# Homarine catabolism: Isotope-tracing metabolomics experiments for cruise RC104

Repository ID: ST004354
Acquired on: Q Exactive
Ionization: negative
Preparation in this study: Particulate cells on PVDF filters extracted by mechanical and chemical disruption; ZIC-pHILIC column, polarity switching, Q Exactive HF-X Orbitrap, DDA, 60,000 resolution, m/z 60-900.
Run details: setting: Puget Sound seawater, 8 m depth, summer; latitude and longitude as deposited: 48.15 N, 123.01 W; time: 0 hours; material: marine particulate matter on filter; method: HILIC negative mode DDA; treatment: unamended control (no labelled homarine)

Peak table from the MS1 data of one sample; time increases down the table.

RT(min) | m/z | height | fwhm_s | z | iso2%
8.68 | 238.9481 | 3.6e4 | 37 | - | -
8.68 | 198.9553 | 3.3e4 | 40 | - | -
8.68 | 176.8164 | 2.9e4 | 10 | - | -
8.70 | 141.0001 | 6.3e4 | 12 | - | -
8.70 | 178.8144 | 3.4e4 | 14 | - | -
8.70 | 134.0712 | 3.2e4 | 12 | - | -
8.70 | 94.0033 | 1.4e4 | 17 | - | -
8.72 | 212.0173 | 3.6e4 | 32 | - | -
8.72 | 198.0778 | 2.7e4 | 12 | - | -
8.72 | 158.8502 | 2.4e4 | 18 | - | -
8.72 | 176.0919 | 1.8e4 | 19 | - | -
8.72 | 216.0883 | 1.6e4 | 9 | - | -
8.72 | 183.0667 | 1.5e4 | 9 | - | -
8.75 | 211.0664 | 1.6e4 | 19 | - | -
8.75 | 160.9483 | 1.3e4 | 27 | - | -
8.77 | 118.0397 | 9.5e4 | 9 | - | -
8.77 | 130.0398 | 8.4e4 | 14 | - | -
8.77 | 171.0667 | 8.3e4 | 12 | - | -
8.77 | 163.0615 | 8.3e4 | 9 | - | -
8.77 | 159.0665 | 6.1e4 | 14 | - | -
8.77 | 177.0772 | 4.6e4 | 9 | - | -
8.77 | 90.0084 | 4.4e4 | 11 | - | -
8.77 | 149.0457 | 4.3e4 | 11 | - | -
8.77 | 93.0081 | 4.1e4 | 20 | - | -
8.77 | 108.0190 | 3.8e4 | 16 | - | -
8.77 | 121.0395 | 3.6e4 | 20 | - | -
8.77 | 189.0773 | 3.6e4 | 11 | - | -
8.77 | 66.0084 | 3.6e4 | 22 | - | -
8.77 | 119.0238 | 3.4e4 | 6 | - | -
8.77 | 172.0618 | 3.0e4 | 12 | - | -
8.77 | 133.0395 | 2.9e4 | 14 | - | -
8.77 | 160.0506 | 2.9e4 | 19 | - | -
8.77 | 146.0348 | 2.8e4 | 11 | - | -
8.77 | 135.0664 | 2.5e4 | 29 | - | -
8.77 | 200.0933 | 2.5e4 | 12 | - | -
8.77 | 187.0617 | 2.5e4 | 7 | - | -
8.77 | 161.0822 | 2.3e4 | 19 | - | -
8.77 | 173.0459 | 2.2e4 | 11 | - | -
8.77 | 164.0455 | 2.0e4 | 9 | - | -
8.77 | 161.0457 | 2.0e4 | 24 | - | -
8.77 | 190.0724 | 2.0e4 | 11 | - | -
8.77 | 158.0713 | 2.0e4 | 9 | - | -
8.77 | 127.0499 | 1.9e4 | 15 | - | -
8.77 | 120.0190 | 1.8e4 | 7 | - | -
8.77 | 184.0620 | 1.8e4 | 45 | - | -
8.77 | 119.0601 | 1.8e4 | 21 | - | -
8.77 | 135.0300 | 1.7e4 | 8 | - | -
8.77 | 185.0824 | 1.6e4 | 17 | - | -
8.77 | 192.9717 | 1.3e4 | 36 | - | -
8.77 | 117.0193 | 1.3e4 | 9 | - | -
8.77 | 160.0618 | 1.3e4 | 15 | - | -
8.77 | 139.0501 | 1.3e4 | 11 | - | -
8.77 | 242.1031 | 1.2e4 | 19 | - | -
8.79 | 96.0553 | 3.3e4 | 14 | - | -
8.79 | 101.0230 | 2.3e4 | 29 | - | -
8.79 | 160.8482 | 2.2e4 | 11 | - | -
8.79 | 133.0588 | 2.1e4 | 11 | - | -
8.82 | 116.9583 | 1.9e4 | 34 | - | -
8.82 | 157.0105 | 1.8e4 | 27 | - | -
8.83 | 252.8837 | 3.3e4 | 20 | - | -
8.83 | 212.0255 | 1.6e4 | 41 | - | -
8.86 | 61.0167 | 7.4e4 | 7 | - | -
8.86 | 212.0181 | 3.8e4 | 15 | - | -
8.86 | 160.0968 | 1.6e4 | 17 | - | -
8.88 | 254.8816 | 3.2e4 | 17 | - | -
8.88 | 61.0027 | 1.8e4 | 17 | - | -
8.88 | 151.0444 | 1.6e4 | 11 | - | -
8.90 | 141.0002 | 7.4e4 | 46 | - | -
8.90 | 160.8419 | 3.9e4 | 9 | - | -
8.90 | 106.9795 | 2.2e4 | 14 | - | -
8.90 | 188.0919 | 2.2e4 | 14 | - | -
8.90 | 112.9842 | 1.9e4 | 15 | - | -
8.90 | 176.9009 | 1.8e4 | 10 | - | -
8.90 | 127.0501 | 1.7e4 | 17 | - | -
8.90 | 109.0758 | 1.5e4 | 29 | - | -
8.92 | 61.0166 | 9.3e4 | 15 | - | -
8.92 | 61.0360 | 5.3e4 | 9 | - | -
8.92 | 169.8486 | 4.6e4 | 52 | - | -
8.92 | 212.8760 | 3.5e4 | 10 | - | -
8.92 | 61.0015 | 2.6e4 | 16 | - | -
8.92 | 238.8169 | 1.7e4 | 20 | - | -
8.92 | 158.9552 | 1.6e4 | 12 | - | -
8.94 | 356.8750 | 6.8e4 | 37 | - | -
8.94 | 80.9201 | 5.2e4 | 28 | - | -
8.94 | 78.9220 | 4.3e4 | 51 | - | -
8.94 | 300.6837 | 3.7e4 | 14 | - | -
8.94 | 120.9080 | 2.8e4 | 30 | - | -
8.94 | 133.0143 | 1.9e4 | 19 | - | -
8.94 | 61.9900 | 1.5e4 | 10 | - | -
8.94 | 236.8897 | 1.4e4 | 11 | - | -
8.96 | 138.9061 | 5.1e4 | 43 | - | -
8.96 | 97.0394 | 4.4e4 | 22 | - | -
8.96 | 85.0281 | 4.0e4 | 27 | - | -
8.96 | 207.8980 | 2.9e4 | 18 | - | -
8.96 | 198.8242 | 2.2e4 | 44 | - | -
8.96 | 171.8467 | 2.1e4 | 15 | - | -
8.96 | 304.7285 | 1.7e4 | 25 | - | -
8.96 | 115.0500 | 1.6e4 | 33 | - | -
8.96 | 258.8130 | 1.4e4 | 18 | - | -
8.96 | 94.9850 | 1.3e4 | 14 | - | -
8.98 | 234.8920 | 1.4e4 | 13 | - | -
8.98 | 133.0395 | 1.3e4 | 11 | - | -
8.98 | 139.9165 | 1.3e4 | 8 | - | -
8.98 | 100.0026 | 1.2e4 | 16 | - | -
9.00 | 212.0545 | 9.4e4 | 20 | - | -
9.00 | 180.8411 | 8.9e4 | 23 | - | -
9.00 | 373.6062 | 8.8e4 | 36 | - | -
9.00 | 158.8439 | 4.6e4 | 13 | - | -
9.00 | 216.8973 | 4.0e4 | 21 | - | -
9.00 | 387.6703 | 3.9e4 | 18 | - | -
9.00 | 162.8399 | 3.8e4 | 18 | - | -
9.00 | 266.7340 | 3.5e4 | 10 | - | -
9.00 | 240.8149 | 2.4e4 | 45 | - | -
9.00 | 247.8053 | 2.0e4 | 17 | - | -
9.00 | 211.9117 | 1.4e4 | 18 | - | -
9.00 | 123.6912 | 1.3e4 | 34 | - | -
9.02 | 377.6022 | 9.2e4 | 41 | - | -
9.02 | 262.7382 | 8.3e4 | 15 | - | -
9.02 | 160.8419 | 8.1e4 | 20 | - | -
9.02 | 457.8661 | 4.8e4 | 11 | - | -
9.02 | 200.8221 | 4.0e4 | 38 | - | -
9.02 | 455.8680 | 3.4e4 | 10 | - | -
9.02 | 393.6639 | 3.3e4 | 26 | - | -
9.02 | 202.8199 | 2.9e4 | 35 | - | -
9.02 | 371.6085 | 2.9e4 | 18 | - | -
9.02 | 470.8613 | 2.7e4 | 10 | - | -
9.02 | 203.9019 | 2.5e4 | 23 | - | -
9.02 | 61.0042 | 2.1e4 | 37 | - | -
9.04 | 178.8432 | 9.1e4 | 34 | - | -
9.04 | 152.9947 | 7.9e4 | 17 | - | -
9.04 | 264.7361 | 7.1e4 | 18 | - | -
9.04 | 61.0360 | 6.0e4 | 24 | - | -
9.04 | 211.2787 | 4.6e4 | 11 | - | -
9.04 | 167.8505 | 4.1e4 | 24 | - | -
9.04 | 459.8643 | 3.2e4 | 15 | - | -
9.04 | 260.7401 | 3.1e4 | 18 | - | -
9.04 | 233.9314 | 2.7e4 | 28 | - | -
9.04 | 360.8709 | 2.3e4 | 18 | - | -
9.04 | 81.1038 | 1.8e4 | 26 | - | -
9.06 | 358.8729 | 6.5e4 | 18 | - | -
9.06 | 218.8953 | 6.4e4 | 63 | - | -
9.06 | 205.9000 | 4.7e4 | 18 | - | -
9.06 | 220.8932 | 3.9e4 | 49 | - | -
9.06 | 141.9214 | 2.7e4 | 23 | - | -
9.06 | 208.1097 | 2.5e4 | 22 | - | -
9.06 | 119.0238 | 2.3e4 | 22 | - | -
9.06 | 243.8094 | 2.1e4 | 10 | - | -
9.06 | 108.0383 | 2.0e4 | 11 | - | -
9.06 | 178.0863 | 1.9e4 | 16 | - | -
9.06 | 78.9046 | 1.9e4 | 27 | - | -
9.06 | 61.0266 | 1.9e4 | 13 | - | -
9.06 | 61.9909 | 1.7e4 | 32 | - | -
9.06 | 123.6681 | 1.6e4 | 9 | - | -
9.08 | 245.8075 | 3.5e4 | 22 | - | -
9.08 | 118.9101 | 2.3e4 | 20 | - | -
9.08 | 141.0658 | 2.1e4 | 48 | - | -
9.08 | 61.0042 | 1.9e4 | 48 | - | -
9.11 | 98.0346 | 1.9e4 | 9 | - | -
9.11 | 115.0387 | 1.8e4 | 21 | - | -
9.11 | 467.6453 | 1.6e4 | 13 | - | -
9.11 | 143.9144 | 1.3e4 | 14 | - | -
9.15 | 116.0704 | 4.4e4 | 18 | - | -
9.15 | 95.0601 | 1.5e4 | 19 | - | -
9.16 | 302.6823 | 9.0e4 | 54 | - | -
9.16 | 212.1312 | 3.7e4 | 49 | - | -
9.16 | 300.6841 | 3.7e4 | 18 | - | -
9.16 | 80.9288 | 2.0e4 | 45 | - | -
9.16 | 242.8129 | 1.3e4 | 14 | - | -
9.18 | 61.0256 | 2.4e4 | 86 | - | -
9.18 | 248.9728 | 1.8e4 | 9 | - | -
9.18 | 157.0106 | 1.5e4 | 17 | - | -
9.18 | 139.9743 | 1.5e4 | 51 | - | -
9.20 | 354.8769 | 3.1e4 | 39 | - | -
9.22 | 157.0147 | 8.3e4 | 18 | - | -
9.22 | 308.6757 | 4.9e4 | 51 | - | -
9.22 | 151.0250 | 4.5e4 | 18 | - | -
9.22 | 136.9082 | 4.4e4 | 47 | - | -
9.22 | 89.0230 | 3.7e4 | 18 | - | -
9.22 | 300.6842 | 3.4e4 | 14 | - | -
9.22 | 80.9020 | 2.1e4 | 30 | - | -
9.22 | 241.7671 | 1.4e4 | 15 | - | -
9.25 | 131.0350 | 8.8e4 | 9 | - | -
9.25 | 144.0555 | 4.3e4 | 21 | - | -
9.25 | 190.0726 | 2.7e4 | 21 | - | -
9.25 | 101.0343 | 1.9e4 | 21 | - | -
9.25 | 158.0713 | 1.3e4 | 9 | - | -
9.27 | 189.0772 | 3.4e4 | 7 | - | -
9.27 | 94.0285 | 1.9e4 | 28 | - | -
9.27 | 165.0770 | 1.7e4 | 25 | - | -
9.27 | 176.9013 | 1.7e4 | 7 | - | -
9.27 | 133.0395 | 1.6e4 | 12 | - | -
9.27 | 244.8710 | 1.5e4 | 14 | - | -
9.29 | 61.0161 | 5.1e4 | 12 | - | -
9.29 | 307.6770 | 4.4e4 | 50 | - | -
9.29 | 158.9553 | 1.8e4 | 8 | - | -
9.29 | 228.0694 | 1.8e4 | 80 | - | -
9.29 | 171.8467 | 1.5e4 | 21 | - | -
9.29 | 123.0187 | 1.3e4 | 7 | - | -
9.31 | 226.7603 | 7.0e4 | 57 | - | -
9.31 | 234.8919 | 2.1e4 | 29 | - | -
